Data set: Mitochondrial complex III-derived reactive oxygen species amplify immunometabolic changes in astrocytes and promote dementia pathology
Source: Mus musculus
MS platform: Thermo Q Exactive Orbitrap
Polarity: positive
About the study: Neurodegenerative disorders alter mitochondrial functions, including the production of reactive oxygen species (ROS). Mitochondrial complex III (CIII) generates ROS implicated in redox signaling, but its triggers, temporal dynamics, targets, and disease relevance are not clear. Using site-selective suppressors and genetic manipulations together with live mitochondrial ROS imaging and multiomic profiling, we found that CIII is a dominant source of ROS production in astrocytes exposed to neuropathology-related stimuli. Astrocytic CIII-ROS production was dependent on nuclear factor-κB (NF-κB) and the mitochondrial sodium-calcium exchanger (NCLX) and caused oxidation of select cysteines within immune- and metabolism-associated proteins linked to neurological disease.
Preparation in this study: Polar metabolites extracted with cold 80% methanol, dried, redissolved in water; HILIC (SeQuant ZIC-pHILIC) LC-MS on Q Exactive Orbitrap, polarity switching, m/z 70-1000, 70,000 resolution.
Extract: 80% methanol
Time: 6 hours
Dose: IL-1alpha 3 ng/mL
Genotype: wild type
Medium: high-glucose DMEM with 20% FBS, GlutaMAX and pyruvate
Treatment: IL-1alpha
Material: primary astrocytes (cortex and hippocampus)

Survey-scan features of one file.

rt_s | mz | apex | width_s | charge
697 | 266.098 | 5.8e4 | 10 | -
697 | 332.077 | 5.5e4 | 8 | -
697 | 153.066 | 5.2e4 | 365 | -
697 | 120.081 | 4.7e4 | 157 | -
697 | 373.321 | 3.9e4 | 24 | -
697 | 733.555 | 3.7e4 | 10 | -
698 | 271.103 | 1.9e5 | 25 | -
698 | 293.084 | 1.8e5 | 12 | 1
698 | 443.090 | 1.0e5 | 10 | -
698 | 144.059 | 9.3e4 | 11 | -
698 | 457.106 | 7.8e4 | 6 | -
698 | 347.228 | 6.9e4 | 14 | -
698 | 291.154 | 6.3e4 | 15 | -
698 | 118.081 | 5.7e4 | 5 | -
698 | 304.016 | 5.7e4 | 8 | -
698 | 99.074 | 4.7e4 | 57 | -
698 | 161.117 | 4.6e4 | 18 | -
698 | 465.072 | 4.5e4 | 8 | -
698 | 451.057 | 4.3e4 | 11 | -
698 | 438.219 | 4.2e4 | 12 | -
698 | 171.095 | 4.1e4 | 13 | -
698 | 140.034 | 3.8e4 | 12 | -
698 | 782.567 | 3.7e4 | 19 | -
700 | 325.048 | 8.5e4 | 10 | -
700 | 318.032 | 7.1e4 | 10 | -
700 | 263.123 | 6.9e4 | 12 | -
700 | 134.039 | 5.3e4 | 5 | -
700 | 176.091 | 4.6e4 | 116 | -
700 | 164.070 | 3.9e4 | 24 | -
700 | 133.105 | 3.6e4 | 12 | -
701 | 303.067 | 1.2e5 | 11 | -
701 | 156.964 | 1.2e5 | 11 | -
701 | 429.075 | 8.3e4 | 13 | -
701 | 532.186 | 7.1e4 | 9 | -
701 | 290.134 | 6.9e4 | 22 | -
701 | 227.069 | 5.5e4 | 21 | -
701 | 206.102 | 4.7e4 | 18 | -
701 | 318.201 | 4.3e4 | 10 | -
701 | 135.055 | 4.3e4 | 40 | -
701 | 554.168 | 4.1e4 | 8 | -
701 | 431.072 | 4.1e4 | 8 | -
701 | 442.052 | 4.0e4 | 10 | -
702 | 178.008 | 3.0e5 | 11 | -
702 | 273.119 | 2.7e5 | 15 | -
702 | 232.140 | 2.5e5 | 21 | -
702 | 74.024 | 1.6e5 | 13 | -
702 | 291.129 | 1.3e5 | 11 | -
702 | 190.071 | 1.2e5 | 15 | -
702 | 311.033 | 1.0e5 | 10 | -
702 | 233.076 | 7.4e4 | 9 | -
702 | 238.067 | 6.8e4 | 9 | -
702 | 255.058 | 6.6e4 | 10 | -
702 | 241.079 | 6.2e4 | 9 | -
702 | 213.142 | 5.8e4 | 185 | -
702 | 135.042 | 5.1e4 | 10 | -
702 | 226.072 | 5.1e4 | 50 | -
702 | 319.080 | 4.9e4 | 6 | -
702 | 257.061 | 4.8e4 | 9 | -
702 | 309.033 | 4.7e4 | 6 | -
702 | 248.169 | 4.4e4 | 118 | -
702 | 328.124 | 3.7e4 | 10 | -
703 | 116.034 | 3.6e5 | 13 | -
703 | 157.061 | 2.7e5 | 12 | -
703 | 298.101 | 2.2e5 | 12 | -
703 | 289.051 | 1.3e5 | 10 | -
703 | 216.035 | 9.1e4 | 11 | -
703 | 262.150 | 7.9e4 | 17 | -
703 | 118.082 | 6.1e4 | 59 | -
703 | 115.050 | 5.8e4 | 13 | -
703 | 142.948 | 5.3e4 | 18 | -
703 | 401.043 | 4.7e4 | 5 | -
703 | 120.102 | 3.4e4 | 21 | -
704 | 219.097 | 3.4e5 | 15 | 1
704 | 498.218 | 7.3e4 | 13 | -
704 | 197.040 | 3.9e4 | 6 | -
704 | 314.074 | 3.7e4 | 9 | -
706 | 204.086 | 2.4e5 | 12 | -
706 | 492.125 | 1.1e5 | 11 | -
706 | 364.108 | 7.1e4 | 9 | -
706 | 469.114 | 5.8e4 | 6 | -
706 | 256.092 | 4.3e4 | 6 | -
706 | 448.069 | 4.3e4 | 6 | -
706 | 329.156 | 3.2e4 | 10 | -
707 | 336.077 | 2.3e5 | 10 | -
707 | 408.089 | 2.2e5 | 10 | -
707 | 436.121 | 8.8e4 | 10 | -
707 | 324.045 | 8.4e4 | 13 | -
707 | 263.087 | 5.6e4 | 9 | -
707 | 422.126 | 4.9e4 | 10 | -
707 | 238.017 | 4.7e4 | 10 | -
707 | 72.068 | 4.0e4 | 10 | -
707 | 120.090 | 3.4e4 | 11 | -
707 | 102.066 | 3.0e4 | 9 | -
708 | 212.053 | 1.2e5 | 13 | -
708 | 113.000 | 1.0e5 | 10 | -
708 | 285.069 | 7.7e4 | 12 | -
708 | 319.016 | 7.6e4 | 11 | -
708 | 571.080 | 7.5e4 | 7 | -
708 | 205.071 | 6.3e4 | 11 | -
708 | 106.086 | 6.2e4 | 63 | -
